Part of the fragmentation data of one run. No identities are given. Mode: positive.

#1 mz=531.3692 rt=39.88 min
strong (>30%): 475.444 513.607
medium (5-30%): 403.447 443.404 472.667 474.554 485.733 499.539 501.714 514.556

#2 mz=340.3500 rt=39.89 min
strong (>30%): 125.169 136.181 164.216 324.958

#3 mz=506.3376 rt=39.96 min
strong (>30%): 488.500 489.458
medium (5-30%): 373.390 446.412 448.418 450.458 460.524 470.510 471.554 487.761

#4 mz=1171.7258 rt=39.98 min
strong (>30%): 607.332 698.342 703.405 823.549 880.927 908.706 1059.905 1071.051 1152.918 1153.933

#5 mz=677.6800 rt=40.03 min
strong (>30%): 338.388 339.405 340.390
medium (5-30%): 553.588 659.644
weak (<5%): 617.621 619.753 621.503 660.764 666.254

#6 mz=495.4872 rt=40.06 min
strong (>30%): 477.518
medium (5-30%): 323.378 421.394 435.522 436.380 439.454 453.489 459.524 463.563 478.536

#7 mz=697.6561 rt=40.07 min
strong (>30%): 599.627 679.684
medium (5-30%): 577.641 600.571 612.505 623.676 637.557 638.571 639.541 680.640

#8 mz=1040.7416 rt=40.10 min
strong (>30%): 227.197 255.224
medium (5-30%): 1023.911
weak (<5%): 387.414 487.325 531.479

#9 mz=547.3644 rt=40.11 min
strong (>30%): 199.143 227.170 237.190 529.601 530.589 531.485
medium (5-30%): 135.051 219.130 265.325 491.562

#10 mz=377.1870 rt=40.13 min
strong (>30%): 321.158
medium (5-30%): 359.341
weak (<5%): 264.995 293.205 319.289 320.363 322.068 332.376 349.423 360.292

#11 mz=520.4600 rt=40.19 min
strong (>30%): 406.359 407.353 408.353
medium (5-30%): 364.345
weak (<5%): 251.217 252.171 278.197 363.332 365.332 390.385

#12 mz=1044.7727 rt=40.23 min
strong (>30%): 227.176 255.249
medium (5-30%): 228.001 299.336 359.347 387.372 1027.957
weak (<5%): 271.296 1026.916

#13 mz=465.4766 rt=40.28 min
strong (>30%): 140.113 447.481
medium (5-30%): 405.472 407.403 409.352 418.402 429.443 446.489 448.429
weak (<5%): 392.422

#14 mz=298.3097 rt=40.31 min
strong (>30%): 280.289 281.341
medium (5-30%): 99.097 141.107 154.130 214.199 228.216 238.301 240.158 263.297

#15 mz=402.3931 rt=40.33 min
strong (>30%): 115.083
medium (5-30%): 97.071 133.148 191.135 283.309 385.387
weak (<5%): 111.111 141.100 151.107 325.302

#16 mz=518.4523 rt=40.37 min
strong (>30%): 406.343
medium (5-30%): 251.169 363.336
weak (<5%): 277.177 389.346 407.266 501.503

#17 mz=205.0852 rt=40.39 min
strong (>30%): 149.116 163.148
medium (5-30%): 109.139 135.132 144.859 145.983 148.160 177.167 188.146
weak (<5%): 67.088

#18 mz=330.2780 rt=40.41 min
strong (>30%): 270.338 313.373
medium (5-30%): 105.140 210.262 239.849 271.324 273.202 288.272 295.088 299.346

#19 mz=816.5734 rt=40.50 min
strong (>30%): 782.689 798.697
medium (5-30%): 184.026 631.871 662.634 702.520 731.659 780.789 799.697
weak (<5%): 757.912

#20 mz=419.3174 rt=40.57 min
strong (>30%): 127.088 275.080 293.180
medium (5-30%): 85.121 149.000 401.426
weak (<5%): 261.089 292.290 363.251

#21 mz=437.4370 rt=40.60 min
strong (>30%): 109.070 111.093 123.066 125.098 137.087 151.087 165.157 193.140 401.467 419.444

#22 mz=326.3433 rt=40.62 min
strong (>30%): 308.305 309.322
medium (5-30%): 132.147 183.189 248.225 266.242 268.309 280.273 284.276 290.351

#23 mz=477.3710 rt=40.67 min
strong (>30%): 459.485
medium (5-30%): 403.467 417.373 419.498 421.331 445.456 458.561 460.365
weak (<5%): 431.440 433.394

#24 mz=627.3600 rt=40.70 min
strong (>30%): 314.343 429.355 505.358
medium (5-30%): 167.041 193.038 221.081 297.108 309.155 325.168 504.667

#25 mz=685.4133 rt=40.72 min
strong (>30%): 429.189 430.156 667.510
medium (5-30%): 341.214 342.178 355.202 356.159 431.139 650.151 668.541

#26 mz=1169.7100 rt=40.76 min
strong (>30%): 723.553 795.631 843.681 859.375 998.918 1007.743 1022.872 1082.303 1084.629 1151.807

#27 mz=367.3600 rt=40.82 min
strong (>30%): 349.387
medium (5-30%): 227.273 241.296 255.208 269.168 283.280 311.241 339.384 350.432
weak (<5%): 123.126

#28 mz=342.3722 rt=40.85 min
strong (>30%): 324.331
medium (5-30%): 296.336 300.271 312.345 325.267
weak (<5%): 261.225 268.303 283.282 287.201 307.325

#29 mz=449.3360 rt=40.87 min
strong (>30%): 431.461
medium (5-30%): 389.427 393.326 413.444 419.426 430.684 432.378
weak (<5%): 197.103 277.342 375.451

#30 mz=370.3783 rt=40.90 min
strong (>30%): 195.035 300.325 370.374
medium (5-30%): 116.968 282.314 310.342 329.008 340.358 352.356
weak (<5%): 97.101

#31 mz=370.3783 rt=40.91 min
strong (>30%): 352.415
medium (5-30%): 283.188 312.234 313.332 317.227 328.302 329.010 338.362 353.337
weak (<5%): 195.219

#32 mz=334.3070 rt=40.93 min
strong (>30%): 316.355 317.189
medium (5-30%): 97.090 149.973 169.197 180.120 243.238 246.306 274.296 293.119

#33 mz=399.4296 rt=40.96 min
strong (>30%): 231.177 299.173 381.425
medium (5-30%): 199.053 255.224 273.198 339.379 343.369 353.397 382.393

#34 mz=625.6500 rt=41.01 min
strong (>30%): 313.391 314.382
weak (<5%): 569.536 607.539

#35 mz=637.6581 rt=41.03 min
strong (>30%): 525.180 581.241
medium (5-30%): 326.339 337.022 374.154 393.084 431.220 469.111
weak (<5%): 375.160 430.213

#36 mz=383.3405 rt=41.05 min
strong (>30%): 364.416 365.369
medium (5-30%): 281.309 323.300 327.333 337.368 338.386 354.411 355.401 366.378

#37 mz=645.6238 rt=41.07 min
strong (>30%): 334.353
medium (5-30%): 532.450 533.487 598.581 627.618
weak (<5%): 491.513 542.565 589.444 628.689 630.573

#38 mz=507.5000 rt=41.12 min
strong (>30%): 489.505
medium (5-30%): 227.218 433.497 447.436 461.655 471.495 490.533 498.856
weak (<5%): 389.364 451.440

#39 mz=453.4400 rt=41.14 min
strong (>30%): 143.128 381.355 421.447 435.488 436.433
medium (5-30%): 351.400 394.438 395.405 397.360 407.413

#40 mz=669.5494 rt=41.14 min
strong (>30%): 501.414 669.552
medium (5-30%): 389.289 390.297 471.367 515.429 557.427 583.491 597.508 654.529

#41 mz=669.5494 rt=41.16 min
strong (>30%): 557.551 583.642
medium (5-30%): 390.323 471.473 501.429 515.495 527.542 597.614 639.633 654.702

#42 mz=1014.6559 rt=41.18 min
strong (>30%): 528.720 690.570 852.718
medium (5-30%): 510.526 851.864 996.865 997.954
weak (<5%): 805.589 928.620 954.763

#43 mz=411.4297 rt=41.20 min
strong (>30%): 393.351
medium (5-30%): 100.085 351.322 355.241 365.288 369.387 375.403 382.409 392.426 394.380

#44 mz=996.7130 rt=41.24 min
strong (>30%): 227.217 255.257
medium (5-30%): 979.854
weak (<5%): 359.264 559.505

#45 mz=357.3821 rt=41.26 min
strong (>30%): 312.316 339.298 340.368
medium (5-30%): 231.125 245.146 301.347 313.218 327.395
weak (<5%): 297.277 341.294

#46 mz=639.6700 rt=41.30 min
strong (>30%): 327.397 621.500
medium (5-30%): 309.308 314.374 517.456 519.483 565.639 579.686 583.390 622.463

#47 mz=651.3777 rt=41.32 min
strong (>30%): 539.254 595.316
medium (5-30%): 184.073 483.192 651.379
weak (<5%): 185.076 511.223

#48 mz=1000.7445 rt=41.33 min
strong (>30%): 227.200 255.231

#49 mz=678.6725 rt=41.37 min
strong (>30%): 184.073
medium (5-30%): 133.085 185.076 186.077
weak (<5%): 100.113 164.920 177.112 247.205 291.231 309.279

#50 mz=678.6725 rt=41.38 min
strong (>30%): 312.342 661.654
medium (5-30%): 184.007 185.040 620.651 622.619 660.586 678.671
weak (<5%): 537.755 623.558

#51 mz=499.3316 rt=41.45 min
strong (>30%): 443.270
medium (5-30%): 387.208 499.333

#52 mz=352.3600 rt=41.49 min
strong (>30%): 170.166 184.174 212.245 226.252 240.296 254.290 268.285 282.300 334.384
medium (5-30%): 310.327

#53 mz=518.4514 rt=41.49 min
strong (>30%): 518.452
medium (5-30%): 264.268 363.322 406.328
weak (<5%): 251.197 277.213 300.326 364.325 405.320 502.421

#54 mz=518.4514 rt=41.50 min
strong (>30%): 264.308 406.381
medium (5-30%): 291.170 363.337 405.379 407.107 500.542 501.463 502.391 503.543

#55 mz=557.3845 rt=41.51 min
strong (>30%): 445.249 501.311
medium (5-30%): 295.145 363.170 389.187
weak (<5%): 95.085 109.101 123.080 149.059 419.235

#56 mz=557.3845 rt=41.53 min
strong (>30%): 501.437 538.784 539.555
medium (5-30%): 445.257 499.456 500.522 515.501 540.525
weak (<5%): 371.232 497.496

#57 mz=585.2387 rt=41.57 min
strong (>30%): 211.241 568.278
medium (5-30%): 340.026 566.569 567.612
weak (<5%): 529.497

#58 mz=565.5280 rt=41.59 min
strong (>30%): 505.563 507.617 547.546 548.568
medium (5-30%): 371.128 491.582 508.745 509.599 529.719 546.643

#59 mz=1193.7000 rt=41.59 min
strong (>30%): 901.603 902.605
medium (5-30%): 900.599 1149.713
weak (<5%): 740.548

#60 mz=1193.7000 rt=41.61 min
strong (>30%): 901.737 902.720
medium (5-30%): 900.781 1175.907
weak (<5%): 903.637 1149.970

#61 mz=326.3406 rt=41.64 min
strong (>30%): 298.336 308.346
medium (5-30%): 84.084 141.103 183.157 266.336 268.333 284.324 290.318 309.261

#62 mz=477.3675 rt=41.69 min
strong (>30%): 459.428
medium (5-30%): 419.205 420.411 421.291 441.398 458.449 460.300
weak (<5%): 364.307 365.332 431.476

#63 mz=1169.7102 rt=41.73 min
strong (>30%): 830.491 965.732 967.898 1033.902 1049.764 1084.359 1109.405 1124.001 1144.417 1152.990

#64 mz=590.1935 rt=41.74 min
strong (>30%): 590.193
medium (5-30%): 161.801 233.272 247.208 259.061 272.969 291.230 343.168 474.212

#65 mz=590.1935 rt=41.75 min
strong (>30%): 571.610 572.500 573.468
medium (5-30%): 447.419 527.498 529.601 530.568 531.582 532.596 533.513

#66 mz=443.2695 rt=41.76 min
strong (>30%): 387.276
medium (5-30%): 425.369
weak (<5%): 331.259 388.095 426.433

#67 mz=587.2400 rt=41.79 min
strong (>30%): 569.784 570.471
medium (5-30%): 342.180 347.307 499.478 500.530 527.372 528.855 529.609 568.643

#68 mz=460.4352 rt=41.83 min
strong (>30%): 130.976
medium (5-30%): 111.087 113.025 191.185 404.387 442.383 443.317
weak (<5%): 139.127 343.414 402.306

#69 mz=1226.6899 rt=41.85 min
strong (>30%): 625.628 909.658 1092.606 1141.761 1208.870 1210.827
medium (5-30%): 705.599 838.384 911.304 1014.845

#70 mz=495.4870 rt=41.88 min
strong (>30%): 477.373
medium (5-30%): 309.366 366.370 421.434 437.477 439.432 449.437 478.397 480.554
weak (<5%): 479.338

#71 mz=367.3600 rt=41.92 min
strong (>30%): 97.115 213.232 227.221 241.284 269.335 297.220 311.351 348.704 350.254
medium (5-30%): 123.149

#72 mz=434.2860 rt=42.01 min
strong (>30%): 311.128
medium (5-30%): 105.054 416.448
weak (<5%): 233.180 235.199 311.843 375.363 415.469 417.321

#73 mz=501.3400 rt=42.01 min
strong (>30%): 445.277 501.341
medium (5-30%): 245.114 444.273
weak (<5%): 111.044 149.059 388.211 389.214

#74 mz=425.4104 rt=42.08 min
strong (>30%): 407.374 408.357
medium (5-30%): 141.019 365.314 366.329 367.346 369.293 379.465 389.424 393.404

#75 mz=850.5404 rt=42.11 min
strong (>30%): 287.038 401.242 665.550 730.544 763.662 765.500 790.516 791.727 792.710 832.809

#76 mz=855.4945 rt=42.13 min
strong (>30%): 282.992 573.545 595.647
medium (5-30%): 613.585
weak (<5%): 264.956 575.291 601.440 670.749 770.670 837.813

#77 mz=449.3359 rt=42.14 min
strong (>30%): 431.440
medium (5-30%): 351.355 389.416 391.441 393.412 413.489 432.480
weak (<5%): 375.412 419.396 430.506

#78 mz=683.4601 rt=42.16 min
strong (>30%): 314.340 370.401 500.443 624.434
medium (5-30%): 95.086 108.862 146.982 155.010 556.145 586.471

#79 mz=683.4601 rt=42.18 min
strong (>30%): 624.612 665.580
medium (5-30%): 371.187 559.643 563.558 623.588 625.515 647.665 664.681 666.477

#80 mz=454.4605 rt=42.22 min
strong (>30%): 436.472 437.463 454.459
medium (5-30%): 140.082 143.068 155.160 183.122 267.264 394.394 419.451

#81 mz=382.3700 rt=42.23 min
strong (>30%): 323.401 364.305
medium (5-30%): 272.318 310.306 324.227 340.364 346.421 365.414
weak (<5%): 268.256 300.363

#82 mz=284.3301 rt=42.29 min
strong (>30%): 266.253 267.209
medium (5-30%): 166.179 225.222 226.124 238.208 243.058 256.221
weak (<5%): 239.147 249.221

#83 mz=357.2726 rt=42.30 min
strong (>30%): 339.366
medium (5-30%): 217.161 231.238 269.186 295.329 301.274 311.100 312.370 321.213 340.326

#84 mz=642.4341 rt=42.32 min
strong (>30%): 519.398 625.513
medium (5-30%): 457.481 501.443 624.676
weak (<5%): 314.374 607.559 623.686 626.343

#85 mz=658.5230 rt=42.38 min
strong (>30%): 475.493 546.517
medium (5-30%): 630.647
weak (<5%): 138.140 363.340 547.467 640.641

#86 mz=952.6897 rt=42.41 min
strong (>30%): 227.165 255.216
medium (5-30%): 935.790
weak (<5%): 227.936 255.992 487.506 515.405 790.697 867.563 934.956

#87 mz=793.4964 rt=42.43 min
strong (>30%): 457.333 483.318
medium (5-30%): 431.285 775.618
weak (<5%): 337.299 359.324 385.326

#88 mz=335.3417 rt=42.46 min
strong (>30%): 317.382
medium (5-30%): 123.133 125.136 165.202 191.243 233.253 263.199 275.215 277.279 278.277

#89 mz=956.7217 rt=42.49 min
strong (>30%): 227.165 255.199
medium (5-30%): 939.812
weak (<5%): 256.251 271.340 299.215 359.242 387.291 938.768

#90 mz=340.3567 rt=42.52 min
strong (>30%): 285.157 298.346
medium (5-30%): 121.159 126.104 152.149 166.962 209.117 267.331 324.718

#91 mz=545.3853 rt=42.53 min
strong (>30%): 489.358 527.467
medium (5-30%): 471.515 485.438 487.499 488.417 500.400 517.510 526.508 528.351

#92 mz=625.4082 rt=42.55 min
strong (>30%): 501.416 519.338 607.557
medium (5-30%): 215.113 245.077 383.373 500.474 503.381 569.405
weak (<5%): 606.693

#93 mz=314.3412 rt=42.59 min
strong (>30%): 57.058 71.102 186.239 232.271 267.978
medium (5-30%): 90.059 114.113 279.296 312.279

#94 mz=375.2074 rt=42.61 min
strong (>30%): 319.145 375.207
medium (5-30%): 263.083

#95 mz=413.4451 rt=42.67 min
strong (>30%): 301.140 310.309 326.340 366.372
medium (5-30%): 189.015 203.144 245.153 302.141 375.807 395.409

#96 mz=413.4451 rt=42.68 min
strong (>30%): 366.444 395.351
medium (5-30%): 245.240 269.272 287.215 301.207 353.310 357.368 394.654 396.189

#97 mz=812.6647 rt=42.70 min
strong (>30%): 326.369 487.434
medium (5-30%): 431.328
weak (<5%): 375.342 488.161 627.705

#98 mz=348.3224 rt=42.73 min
strong (>30%): 154.133 160.126 185.003 208.165 221.261 286.190 313.379 331.371
medium (5-30%): 195.235 301.372

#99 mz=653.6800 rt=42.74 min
strong (>30%): 327.403
medium (5-30%): 255.247 621.776 635.605
weak (<5%): 597.492 636.574

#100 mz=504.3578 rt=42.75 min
strong (>30%): 448.363 486.523 487.428
medium (5-30%): 199.151 227.197 392.265 444.454 446.506 447.391 485.533

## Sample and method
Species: Homo sapiens
Instrument: LTQ Orbitrap Velos
Method: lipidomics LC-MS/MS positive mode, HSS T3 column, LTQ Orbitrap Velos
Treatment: mock infection
Time: 48 h
Material: primary human airway epithelial cells
Dataset: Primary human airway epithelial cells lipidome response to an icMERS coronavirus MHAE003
